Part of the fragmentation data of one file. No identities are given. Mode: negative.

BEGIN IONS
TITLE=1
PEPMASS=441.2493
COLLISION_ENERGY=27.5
59.0125 100
60.0158 1
289.1819 3
307.1918 4
END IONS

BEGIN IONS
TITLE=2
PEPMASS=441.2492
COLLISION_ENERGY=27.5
59.0125 100
60.0159 1
195.1387 1
289.1814 4
295.2278 8
307.1916 6
END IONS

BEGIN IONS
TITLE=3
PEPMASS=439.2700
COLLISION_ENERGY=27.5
59.0126 7
71.0125 3
85.0283 5
85.9666 3
102.9454 3
161.0448 26
177.9541 3
277.2174 100
278.2212 10
347.3984 3
END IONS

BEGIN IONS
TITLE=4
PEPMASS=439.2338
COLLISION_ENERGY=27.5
59.0125 6
89.0234 3
91.0388 12
167.1068 2
195.1387 7
211.1331 2
223.1343 5
275.2016 10
293.2122 100
294.2157 11
END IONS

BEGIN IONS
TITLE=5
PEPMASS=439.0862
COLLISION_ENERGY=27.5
78.9578 44
96.9684 100
439.0865 2
END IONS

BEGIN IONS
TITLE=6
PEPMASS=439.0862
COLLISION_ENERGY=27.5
78.9577 44
96.9684 100
439.0868 2
END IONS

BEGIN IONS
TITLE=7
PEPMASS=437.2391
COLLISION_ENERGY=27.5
59.0125 30
71.0125 50
73.0282 23
83.0126 20
85.0282 29
101.0232 59
113.0233 19
161.0446 28
291.1814 100
437.2389 32
END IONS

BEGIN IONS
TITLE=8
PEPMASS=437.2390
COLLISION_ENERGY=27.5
59.0125 35
71.0125 49
73.0282 23
83.0126 20
85.0283 28
101.0232 58
113.0233 18
161.0447 22
291.1813 100
437.2392 32
END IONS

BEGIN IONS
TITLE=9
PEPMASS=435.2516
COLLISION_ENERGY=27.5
78.9578 51
96.9684 5
110.9840 2
150.9793 1
152.9949 100
153.9982 2
171.0056 4
267.2328 9
281.2494 1
435.2518 7
END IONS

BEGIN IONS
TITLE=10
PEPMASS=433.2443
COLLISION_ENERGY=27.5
59.0125 100
71.0126 66
85.0282 12
89.0232 79
101.0232 39
113.0233 27
119.0339 32
161.0448 7
179.0553 10
433.2448 8
END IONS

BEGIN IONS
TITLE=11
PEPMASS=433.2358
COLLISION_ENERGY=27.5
78.9577 52
96.9684 6
150.9793 2
152.9949 100
153.9978 2
171.0054 5
279.2321 1
433.2360 5
END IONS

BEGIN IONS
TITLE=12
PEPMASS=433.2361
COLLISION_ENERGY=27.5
59.0125 2
78.9578 75
96.9684 6
150.9791 2
152.9950 100
153.9980 2
171.0058 3
279.2329 2
433.2365 12
END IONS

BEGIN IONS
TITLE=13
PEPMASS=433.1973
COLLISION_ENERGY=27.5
59.0125 25
122.0601 30
124.0757 33
148.0395 64
150.0550 15
166.0500 15
273.1242 43
291.1351 45
335.1247 100
433.1978 15
END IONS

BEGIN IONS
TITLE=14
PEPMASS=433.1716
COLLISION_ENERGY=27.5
59.0125 39
71.0125 33
75.0075 26
85.0282 26
99.0076 13
113.0233 39
183.1020 27
249.0614 42
267.0722 88
433.1702 100
END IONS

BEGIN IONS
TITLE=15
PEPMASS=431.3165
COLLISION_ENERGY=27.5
59.0125 1
69.6894 1
431.3167 100
END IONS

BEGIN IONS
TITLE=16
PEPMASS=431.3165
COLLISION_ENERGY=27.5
59.0126 1
78.9576 1
152.9949 1
431.3165 100
END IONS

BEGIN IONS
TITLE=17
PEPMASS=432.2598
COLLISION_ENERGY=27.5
59.0125 100
60.0159 25
61.0167 23
61.9869 17
145.0283 29
146.0315 13
152.9941 7
297.2330 6
298.2357 6
338.2198 6
END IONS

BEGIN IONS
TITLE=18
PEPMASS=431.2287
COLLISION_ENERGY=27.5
59.0125 100
71.0125 11
73.0282 4
85.0282 4
89.0232 2
101.0233 10
113.0231 5
161.0446 10
371.2074 22
372.2096 2
END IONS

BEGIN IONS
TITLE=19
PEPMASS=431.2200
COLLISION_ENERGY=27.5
59.0125 1
78.9577 58
96.9684 7
150.9793 2
152.9949 100
153.9982 2
171.0054 5
431.2202 5
END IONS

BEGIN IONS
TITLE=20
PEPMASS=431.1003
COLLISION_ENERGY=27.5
90.9847 48
164.0470 96
179.0706 100
194.0038 11
269.0482 17
283.0612 47
311.0561 81
341.0667 11
341.1240 14
431.0988 41
END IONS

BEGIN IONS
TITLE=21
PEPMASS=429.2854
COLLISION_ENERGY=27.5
59.0125 100
60.0159 2
69.9674 1
70.0898 5
137.0229 2
147.8386 1
289.1596 1
295.2268 2
END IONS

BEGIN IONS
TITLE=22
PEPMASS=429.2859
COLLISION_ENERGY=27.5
59.0125 100
128.0363 2
295.2269 2
END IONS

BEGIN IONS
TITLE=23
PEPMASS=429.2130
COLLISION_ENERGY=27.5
59.0125 100
71.0125 14
85.0284 3
89.0231 14
101.0232 8
113.0234 6
119.0339 6
137.0963 3
225.1493 13
309.0406 4
END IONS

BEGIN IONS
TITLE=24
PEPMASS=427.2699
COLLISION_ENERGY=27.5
59.0125 100
60.0159 1
191.0348 2
219.0287 1
235.0253 2
263.0206 1
293.2122 6
383.0631 1
END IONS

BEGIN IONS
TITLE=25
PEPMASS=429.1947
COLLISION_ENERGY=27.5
59.0125 1
99.9245 5
100.9324 3
115.9196 100
116.9197 7
116.9275 7
132.9226 1
172.9540 5
429.1961 4
END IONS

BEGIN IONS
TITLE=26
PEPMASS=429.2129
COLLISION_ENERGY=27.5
59.0125 100
71.0126 14
85.0283 3
89.0232 17
101.0232 8
113.0233 5
119.0340 7
137.0961 3
179.0552 3
387.2025 3
END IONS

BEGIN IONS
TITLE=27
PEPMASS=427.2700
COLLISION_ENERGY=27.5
59.0125 100
71.0125 4
191.0339 4
219.0292 3
235.0240 3
235.1692 4
263.0181 3
275.2011 6
293.2125 5
311.2228 9
END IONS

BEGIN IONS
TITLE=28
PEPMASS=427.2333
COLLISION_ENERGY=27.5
59.0125 24
71.0126 21
72.9919 6
115.0026 5
153.1273 2
181.1227 8
293.2125 8
311.2227 100
312.2259 11
409.2223 2
END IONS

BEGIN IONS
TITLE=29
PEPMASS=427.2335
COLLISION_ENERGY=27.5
59.0125 3
71.0125 31
72.9918 11
115.0025 19
133.0132 10
195.1382 8
293.2125 7
311.2227 100
312.2264 10
409.2234 5
END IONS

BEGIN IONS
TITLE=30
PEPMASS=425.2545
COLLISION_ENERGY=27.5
59.0125 100
60.0159 2
71.0125 9
72.9917 2
115.0027 2
133.0134 2
233.0451 2
291.1971 9
309.2070 35
310.2114 5
END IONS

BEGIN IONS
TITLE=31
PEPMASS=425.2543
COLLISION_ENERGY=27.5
59.0125 100
71.0125 13
72.9917 4
115.0026 3
153.1272 2
205.0488 2
233.0452 2
291.1967 14
309.2070 51
310.2116 5
END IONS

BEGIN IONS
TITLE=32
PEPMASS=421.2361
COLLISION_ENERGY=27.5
70.0834 3
78.9578 40
110.9842 52
152.9950 4
167.0109 12
185.0214 100
186.0245 2
253.2171 29
254.2215 3
421.2364 10
END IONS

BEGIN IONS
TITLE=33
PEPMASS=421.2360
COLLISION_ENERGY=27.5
78.9577 38
110.9841 54
152.9948 5
167.0105 14
185.0213 100
186.0250 2
253.2170 28
254.2205 2
301.0355 1
421.2360 12
END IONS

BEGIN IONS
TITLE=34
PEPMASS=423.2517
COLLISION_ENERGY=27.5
78.9577 14
110.9842 9
167.0107 12
185.0214 2
255.2327 100
256.2360 9
423.2516 19
END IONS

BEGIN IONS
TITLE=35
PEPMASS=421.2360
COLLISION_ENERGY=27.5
78.9577 31
110.9841 53
152.9952 4
167.0108 3
185.0213 100
186.0245 2
253.2171 26
254.2203 2
301.0349 1
421.2355 3
END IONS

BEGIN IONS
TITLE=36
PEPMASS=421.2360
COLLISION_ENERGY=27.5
78.9577 32
110.9841 52
152.9947 4
167.0107 2
185.0213 100
186.0247 2
253.2170 26
254.2205 4
421.2376 3
END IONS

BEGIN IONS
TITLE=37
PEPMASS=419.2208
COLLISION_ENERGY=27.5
59.0124 100
78.9578 55
80.9638 66
85.9989 33
243.7955 35
271.0224 47
272.0323 85
287.0201 51
END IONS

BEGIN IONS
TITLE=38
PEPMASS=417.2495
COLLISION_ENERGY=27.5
59.0125 47
71.0125 100
73.0282 26
85.0282 43
89.0231 29
101.0232 56
113.0233 41
119.0339 12
161.0447 44
417.2503 23
END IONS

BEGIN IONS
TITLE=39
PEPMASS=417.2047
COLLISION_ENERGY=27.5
59.0125 88
71.0125 68
85.0282 28
89.0232 52
101.0232 48
113.0234 26
119.0340 24
161.0446 27
171.1016 33
343.2487 100
END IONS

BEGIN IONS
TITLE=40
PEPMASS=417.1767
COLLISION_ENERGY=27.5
59.0125 100
71.0126 33
85.0280 12
89.0232 30
101.0233 23
113.0232 13
119.0339 12
161.0448 26
179.0552 8
357.1551 23
END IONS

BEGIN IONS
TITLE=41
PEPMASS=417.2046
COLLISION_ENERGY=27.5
55.0539 16
59.0126 100
68.9794 19
71.0122 16
89.0230 21
133.0272 20
303.2687 18
END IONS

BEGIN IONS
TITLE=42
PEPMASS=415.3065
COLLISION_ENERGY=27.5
53.8611 3
59.0125 100
65.0020 4
69.6270 18
74.4363 3
88.6512 4
98.1987 7
103.1808 3
150.3643 4
249.1535 3
END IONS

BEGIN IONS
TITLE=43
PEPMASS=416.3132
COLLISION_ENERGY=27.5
59.0125 100
60.0159 1
71.0124 2
101.0235 1
113.0236 1
114.0916 2
161.0445 2
356.2920 15
357.1569 1
357.2971 2
END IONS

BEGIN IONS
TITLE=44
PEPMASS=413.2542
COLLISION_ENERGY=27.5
59.0125 12
61.9870 4
72.9917 2
75.0074 34
89.0231 5
135.0289 35
195.1386 12
277.2169 10
295.2277 100
296.2314 11
END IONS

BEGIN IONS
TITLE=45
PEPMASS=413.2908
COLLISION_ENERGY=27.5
55.2172 3
59.0125 100
59.5072 3
60.5857 3
69.5286 17
148.0850 3
151.4364 3
END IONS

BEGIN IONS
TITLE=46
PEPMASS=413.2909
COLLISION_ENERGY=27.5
59.0125 100
61.0555 3
144.0399 3
150.8977 3
317.2119 3
355.7093 3
END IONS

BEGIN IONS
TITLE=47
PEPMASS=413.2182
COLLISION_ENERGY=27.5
59.0125 100
71.0125 8
73.0282 4
85.0282 4
89.0232 2
101.0232 5
113.0233 4
161.0441 3
353.1967 2
371.2075 9
END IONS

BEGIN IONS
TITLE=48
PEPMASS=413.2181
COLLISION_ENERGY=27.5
59.0125 100
71.0125 4
80.9639 1
85.0283 3
101.0231 3
113.0232 2
117.0333 2
175.0025 1
293.0457 11
371.2080 4
END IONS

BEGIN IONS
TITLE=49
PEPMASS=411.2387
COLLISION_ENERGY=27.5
59.0125 2
195.1382 9
219.0283 4
223.1335 7
247.0242 2
256.1305 2
275.2020 5
293.2122 100
294.2157 9
411.2391 6
END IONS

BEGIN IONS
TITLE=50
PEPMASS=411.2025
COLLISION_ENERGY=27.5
59.0125 100
71.0126 19
73.0282 16
81.0334 10
83.0126 6
83.0490 21
101.0232 16
113.0234 9
219.0292 11
243.1707 7
END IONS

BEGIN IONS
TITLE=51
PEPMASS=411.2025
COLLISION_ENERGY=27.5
59.0125 100
71.0125 21
73.0282 14
81.0334 5
83.0490 11
89.0232 5
101.0232 15
113.0235 9
137.0965 6
219.0296 9
END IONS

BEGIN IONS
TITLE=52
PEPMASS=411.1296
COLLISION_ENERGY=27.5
59.0125 24
68.9968 3
71.0125 9
85.0282 7
101.0232 3
113.0233 8
147.0442 100
148.0475 5
263.0771 21
411.1294 25
END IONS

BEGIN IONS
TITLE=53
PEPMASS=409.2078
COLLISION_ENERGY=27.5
59.0125 31
71.0125 43
73.0282 18
83.0126 16
85.0282 24
101.0232 51
113.0233 19
161.0447 20
263.1498 100
409.2076 24
END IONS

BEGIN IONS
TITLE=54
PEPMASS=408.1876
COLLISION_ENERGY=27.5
59.0126 23
61.9870 100
71.0125 6
78.9578 16
80.9638 13
101.0233 4
139.1748 3
171.1025 6
208.2009 3
326.2056 5
END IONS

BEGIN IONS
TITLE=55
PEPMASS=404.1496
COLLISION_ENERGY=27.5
58.0285 13
74.0235 25
99.0552 24
128.0343 58
143.0452 83
160.0066 22
179.0450 13
254.0784 26
272.0889 38
306.0765 100
END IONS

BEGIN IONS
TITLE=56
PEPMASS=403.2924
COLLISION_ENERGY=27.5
59.0124 4
61.9870 100
71.0127 1
71.0770 2
120.9954 2
227.0334 1
255.0303 1
282.9947 2
283.0248 32
284.0284 4
END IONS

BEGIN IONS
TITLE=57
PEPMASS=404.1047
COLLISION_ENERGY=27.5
61.9870 100
END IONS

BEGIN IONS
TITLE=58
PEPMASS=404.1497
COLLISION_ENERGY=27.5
74.0235 17
99.0553 14
128.0344 51
143.0454 58
160.0064 22
179.0455 12
254.0781 22
272.0889 34
288.0667 12
306.0766 100
END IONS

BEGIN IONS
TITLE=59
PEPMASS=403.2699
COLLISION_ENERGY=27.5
57.9008 1
59.0125 100
60.0159 2
61.9870 5
108.9081 1
299.0629 1
END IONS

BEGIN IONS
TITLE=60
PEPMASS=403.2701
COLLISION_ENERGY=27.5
59.0125 6
91.0388 16
99.0804 7
139.1118 12
171.1019 32
211.1334 19
229.1441 10
311.2231 8
329.2332 100
330.2366 10
END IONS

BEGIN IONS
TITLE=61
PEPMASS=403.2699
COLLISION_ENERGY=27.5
59.0125 5
91.0388 15
99.0804 7
139.1119 14
171.1018 36
211.1333 17
229.1442 11
311.2227 9
329.2332 100
330.2364 10
END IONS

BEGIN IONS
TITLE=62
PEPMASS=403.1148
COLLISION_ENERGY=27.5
61.9870 21
135.0442 58
137.0233 20
283.0247 100
283.1089 23
298.0125 17
309.0883 17
327.0982 32
371.0882 20
403.1147 78
END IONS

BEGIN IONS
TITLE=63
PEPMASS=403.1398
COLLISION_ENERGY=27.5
59.0125 100
61.9870 12
71.0124 1
91.0388 1
171.1020 1
283.0251 7
284.0271 1
327.2168 2
328.2210 1
329.2238 4
END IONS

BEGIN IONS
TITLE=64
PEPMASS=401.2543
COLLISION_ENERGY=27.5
59.0125 8
85.0282 11
91.0388 18
171.1018 30
211.1334 15
229.1441 9
291.1966 6
309.2072 9
327.2176 100
328.2211 12
END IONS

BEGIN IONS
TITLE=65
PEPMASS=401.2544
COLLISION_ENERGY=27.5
121.0285 21
129.0912 24
141.0912 12
155.1069 46
171.1019 11
185.1176 45
197.1178 35
291.1970 19
309.2074 42
327.2178 100
END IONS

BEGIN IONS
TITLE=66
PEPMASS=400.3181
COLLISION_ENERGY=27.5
59.0125 100
114.0911 2
180.0419 1
340.2957 6
END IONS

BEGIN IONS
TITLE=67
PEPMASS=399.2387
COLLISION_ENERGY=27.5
127.0754 17
153.0912 38
171.1018 11
185.1175 21
197.1176 14
209.1177 70
289.1810 17
307.1913 100
312.1574 11
325.2019 68
END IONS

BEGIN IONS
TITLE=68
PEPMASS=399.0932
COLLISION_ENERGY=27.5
57.0332 18
83.0126 8
85.0282 100
111.0077 28
129.0182 43
134.0361 11
165.0007 11
193.0498 7
205.0347 25
223.0457 19
END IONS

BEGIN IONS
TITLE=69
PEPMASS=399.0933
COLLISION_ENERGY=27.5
57.0332 12
83.0125 5
85.0283 100
101.0232 7
111.0077 27
129.0184 49
134.0368 9
193.0500 9
205.0348 33
223.0453 24
END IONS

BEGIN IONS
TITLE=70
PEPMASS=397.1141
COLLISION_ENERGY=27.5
59.0125 19
71.0125 23
75.0075 26
85.0283 26
87.0076 8
99.0076 14
113.0234 32
147.0442 100
249.0614 68
397.1140 67
END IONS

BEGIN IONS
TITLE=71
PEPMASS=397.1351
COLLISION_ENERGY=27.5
59.0125 100
71.0125 95
73.0282 22
89.0232 73
101.0232 73
113.0233 33
119.0338 26
125.0234 25
235.0821 24
397.1347 71
END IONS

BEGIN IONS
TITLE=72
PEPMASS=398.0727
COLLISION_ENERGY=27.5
61.9871 100
71.0124 25
85.0284 18
93.0332 18
135.0442 85
137.0234 46
161.0234 24
179.0345 71
261.0044 25
335.0772 72
END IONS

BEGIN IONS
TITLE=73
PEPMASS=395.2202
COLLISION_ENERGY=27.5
59.0124 1
78.9576 4
110.9842 4
163.1113 2
167.0106 2
185.0215 2
220.1332 2
227.2011 100
228.2046 8
395.2204 5
END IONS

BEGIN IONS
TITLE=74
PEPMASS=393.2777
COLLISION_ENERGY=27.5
52.0141 75
71.5213 100
89.4561 64
110.7889 71
110.9741 87
154.8517 62
END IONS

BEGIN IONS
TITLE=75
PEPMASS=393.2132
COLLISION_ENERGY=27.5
59.0125 100
60.0159 2
END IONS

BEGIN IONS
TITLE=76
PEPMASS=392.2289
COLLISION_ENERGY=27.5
59.0124 17
61.9870 100
78.9577 6
123.0724 4
176.9706 4
218.2746 4
222.1468 3
257.0844 3
END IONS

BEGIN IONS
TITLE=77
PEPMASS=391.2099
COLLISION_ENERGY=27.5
59.0125 29
78.9577 14
110.9843 9
111.0805 16
197.1178 68
215.1045 9
233.1154 100
291.1963 13
309.2072 49
391.2060 9
END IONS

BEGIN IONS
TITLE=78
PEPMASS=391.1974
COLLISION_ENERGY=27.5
59.0125 100
60.0158 1
END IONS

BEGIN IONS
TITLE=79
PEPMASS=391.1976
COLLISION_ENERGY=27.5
59.0125 100
71.0126 4
73.0283 1
85.0281 2
89.0233 2
101.0232 3
113.0234 2
161.0444 3
331.1764 2
391.1950 4
END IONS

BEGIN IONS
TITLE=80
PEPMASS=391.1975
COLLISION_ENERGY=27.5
59.0125 100
60.0159 1
END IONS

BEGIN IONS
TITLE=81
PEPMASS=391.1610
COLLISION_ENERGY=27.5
57.0332 17
59.0125 44
71.0125 13
83.0126 9
85.0282 100
89.0231 8
101.0232 10
111.0076 30
129.0184 46
205.0349 32
END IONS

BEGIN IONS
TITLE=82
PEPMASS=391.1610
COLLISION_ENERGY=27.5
57.0332 18
59.0125 19
71.0126 6
83.0125 11
85.0283 100
101.0234 7
111.0077 25
129.0183 50
205.0347 31
223.0447 6
END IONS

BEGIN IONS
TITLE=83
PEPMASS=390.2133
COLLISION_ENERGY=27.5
57.0703 3
59.0125 100
61.9870 60
78.9578 9
158.8944 3
158.9267 2
223.1335 6
325.9234 3
359.6964 3
END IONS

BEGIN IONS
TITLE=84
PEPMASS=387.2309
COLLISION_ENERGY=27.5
59.0125 100
209.7597 44
235.8970 40
317.2124 44
END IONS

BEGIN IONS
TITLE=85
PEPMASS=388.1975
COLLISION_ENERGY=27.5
59.0124 4
61.9870 100
101.0449 2
109.0288 2
229.8731 2
346.2078 6
END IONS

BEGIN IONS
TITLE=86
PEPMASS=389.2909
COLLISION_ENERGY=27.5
59.0126 100
70.1039 32
78.0893 8
271.3033 10
END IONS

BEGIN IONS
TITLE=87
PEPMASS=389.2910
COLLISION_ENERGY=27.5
59.0125 100
245.0966 5
336.0530 7
359.9780 6
END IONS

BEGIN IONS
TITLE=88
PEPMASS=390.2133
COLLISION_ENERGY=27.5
59.0125 11
61.9870 100
72.9818 2
79.9561 12
95.9511 5
96.9588 43
128.9805 2
153.0606 2
END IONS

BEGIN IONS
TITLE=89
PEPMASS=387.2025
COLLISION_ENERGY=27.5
59.0125 100
71.0126 21
73.0282 7
85.0283 8
89.0232 7
101.0232 13
113.0234 7
119.0340 3
161.0447 8
345.1919 10
END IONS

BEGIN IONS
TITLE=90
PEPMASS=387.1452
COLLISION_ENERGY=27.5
109.0284 28
115.0025 28
123.0440 20
125.0233 16
175.0241 41
203.0707 16
245.0816 20
289.0716 100
343.1184 16
387.1447 40
END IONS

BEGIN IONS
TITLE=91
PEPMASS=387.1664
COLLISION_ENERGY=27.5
57.0332 20
59.0125 9
71.0126 10
83.0127 10
85.0283 100
101.0232 8
111.0076 40
129.0183 36
205.0349 36
223.0456 69
END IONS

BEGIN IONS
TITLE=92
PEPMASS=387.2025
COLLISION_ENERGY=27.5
59.0125 100
71.0125 89
73.0281 12
85.0282 23
89.0232 77
101.0232 60
113.0233 34
119.0339 28
161.0447 16
225.1492 17
END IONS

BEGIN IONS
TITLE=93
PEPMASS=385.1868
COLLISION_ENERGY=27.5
59.0125 100
71.0126 86
85.0283 20
89.0232 81
101.0232 56
113.0234 39
119.0339 42
187.1121 31
205.1228 33
233.1179 21
END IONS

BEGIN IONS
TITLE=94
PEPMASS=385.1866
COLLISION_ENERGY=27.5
59.0126 5
69.0333 13
71.0489 5
85.0282 14
113.0233 32
125.0234 3
137.0236 6
267.1601 100
268.1635 10
385.1868 11
END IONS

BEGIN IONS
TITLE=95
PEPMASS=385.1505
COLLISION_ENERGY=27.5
59.0125 100
71.0125 6
85.0284 3
101.0234 4
113.0233 3
137.0234 2
148.0521 11
161.0444 6
163.0758 8
164.0468 2
END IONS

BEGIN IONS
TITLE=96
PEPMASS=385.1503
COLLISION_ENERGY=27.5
59.0125 100
71.0125 6
101.0232 4
125.0233 5
137.0234 12
148.0522 12
161.0446 7
163.0755 9
165.0186 6
367.1189 5
END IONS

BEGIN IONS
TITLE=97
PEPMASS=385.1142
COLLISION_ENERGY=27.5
59.0126 6
68.9969 3
71.0126 6
85.0283 6
113.0233 5
121.0285 100
122.0310 4
181.0863 14
263.0772 23
385.1141 15
END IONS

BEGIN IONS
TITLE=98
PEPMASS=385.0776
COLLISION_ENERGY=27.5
57.0334 13
59.0126 9
85.0283 100
111.0078 8
129.0185 11
147.0293 8
191.0191 22
205.0347 9
209.0298 5
223.0448 26
END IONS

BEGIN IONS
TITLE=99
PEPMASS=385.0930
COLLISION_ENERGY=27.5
135.0077 11
137.0235 8
163.0028 24
179.0707 16
190.9980 79
192.0057 77
193.0132 18
206.0215 100
207.0292 51
385.0913 29
END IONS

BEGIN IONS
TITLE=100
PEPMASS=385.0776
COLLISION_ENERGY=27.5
57.0334 13
59.0126 9
85.0283 100
111.0078 8
129.0185 11
147.0293 8
191.0191 22
205.0347 9
209.0298 5
223.0448 26
END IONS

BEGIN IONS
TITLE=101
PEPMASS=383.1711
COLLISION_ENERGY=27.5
59.0125 42
71.0125 41
85.0282 17
101.0232 35
137.0962 39
163.1119 61
203.1071 100
221.1178 38
365.1602 22
383.1710 85
END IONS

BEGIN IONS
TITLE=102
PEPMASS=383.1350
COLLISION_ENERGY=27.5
59.0126 2
93.0334 2
137.0234 3
163.0392 2
164.0470 100
165.0504 5
179.0706 78
180.0740 5
END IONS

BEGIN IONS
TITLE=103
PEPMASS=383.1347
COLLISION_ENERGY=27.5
59.0125 7
71.0125 1
163.0391 2
164.0470 100
165.0504 5
179.0706 88
180.0740 5
223.1337 4
267.1238 2
323.1154 1
END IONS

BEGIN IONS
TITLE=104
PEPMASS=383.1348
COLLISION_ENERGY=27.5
59.0125 100
71.0126 30
115.0026 40
133.0133 69
164.0472 79
165.0504 5
179.0706 75
223.1337 89
224.1365 7
267.1243 14
END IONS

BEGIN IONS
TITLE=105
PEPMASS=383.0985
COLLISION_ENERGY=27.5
59.0125 100
71.0126 2
71.0743 1
93.0333 5
113.0235 2
137.0234 10
191.0343 2
219.0301 1
263.0204 1
281.0654 3
END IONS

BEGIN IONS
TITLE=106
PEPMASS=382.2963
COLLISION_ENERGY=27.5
59.0125 100
60.0158 1
71.0127 2
89.0235 2
101.0234 1
113.0232 1
291.1982 1
322.2755 1
323.0989 1
341.1100 2
END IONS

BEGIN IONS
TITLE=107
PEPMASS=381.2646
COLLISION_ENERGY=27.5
153.1273 3
165.1274 4
170.0574 3
179.1069 12
181.1226 36
199.1334 100
200.1367 7
215.1283 3
363.2537 5
381.2656 4
END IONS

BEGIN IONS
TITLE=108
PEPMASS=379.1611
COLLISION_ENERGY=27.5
59.0125 2
71.0126 2
85.0282 5
87.0074 2
113.0234 5
115.0754 100
116.0787 4
205.0705 1
263.0772 5
379.1607 19
END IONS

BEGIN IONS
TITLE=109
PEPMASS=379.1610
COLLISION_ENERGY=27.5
59.0125 14
71.0126 15
75.0075 17
85.0282 18
87.0075 7
99.0076 10
113.0233 21
129.0911 100
249.0614 20
379.1610 74
END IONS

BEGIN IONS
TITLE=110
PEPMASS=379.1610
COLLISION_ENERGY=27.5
59.0125 74
71.0125 65
89.0232 100
99.0076 21
101.0232 42
113.0234 19
119.0340 23
131.0342 16
149.0446 46
379.1603 34
END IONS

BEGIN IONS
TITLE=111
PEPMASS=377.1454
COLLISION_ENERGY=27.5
59.0125 36
71.0125 47
75.0075 41
85.0282 55
99.0076 18
113.0233 66
127.0754 54
249.0614 48
267.0721 95
377.1451 100
END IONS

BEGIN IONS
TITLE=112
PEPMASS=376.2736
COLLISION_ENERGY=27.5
50.9602 25
59.0126 100
79.0384 23
89.0228 25
101.0229 26
215.1437 39
224.7469 22
341.1105 37
END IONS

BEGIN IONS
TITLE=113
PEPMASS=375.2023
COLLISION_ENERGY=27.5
59.0125 96
71.0125 100
73.0282 19
85.0282 33
89.0232 64
101.0232 72
113.0233 44
119.0339 32
161.0449 25
375.2033 30
END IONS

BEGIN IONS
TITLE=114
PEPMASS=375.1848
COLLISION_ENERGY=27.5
159.0839 12
161.0633 2
209.0119 2
277.0747 3
289.0753 2
291.0911 98
292.0919 13
359.1536 100
360.1553 19
375.1844 7
END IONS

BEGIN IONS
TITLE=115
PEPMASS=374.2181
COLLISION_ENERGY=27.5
59.0124 40
61.9870 100
66.0511 22
124.0774 23
135.0440 29
218.9928 74
289.7242 30
339.0349 71
357.0465 51
END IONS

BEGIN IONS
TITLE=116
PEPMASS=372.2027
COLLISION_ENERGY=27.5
59.0122 23
61.9870 100
86.8852 17
163.0837 18
327.0355 22
END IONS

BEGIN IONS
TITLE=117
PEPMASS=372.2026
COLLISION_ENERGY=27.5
59.0123 38
61.9869 100
73.0281 24
121.0297 24
178.9978 27
327.0379 29
END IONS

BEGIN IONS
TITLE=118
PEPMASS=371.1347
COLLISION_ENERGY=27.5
57.0334 2
59.0125 100
62.9169 1
70.9905 3
70.9943 3
71.0125 2
81.0334 2
83.0490 3
121.0285 2
130.0863 3
END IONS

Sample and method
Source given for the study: Bombax ceiba
Acquired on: Q Exactive
Data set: Reference metabolome of Bombax ceiba, several tissues, redundant spectra removed
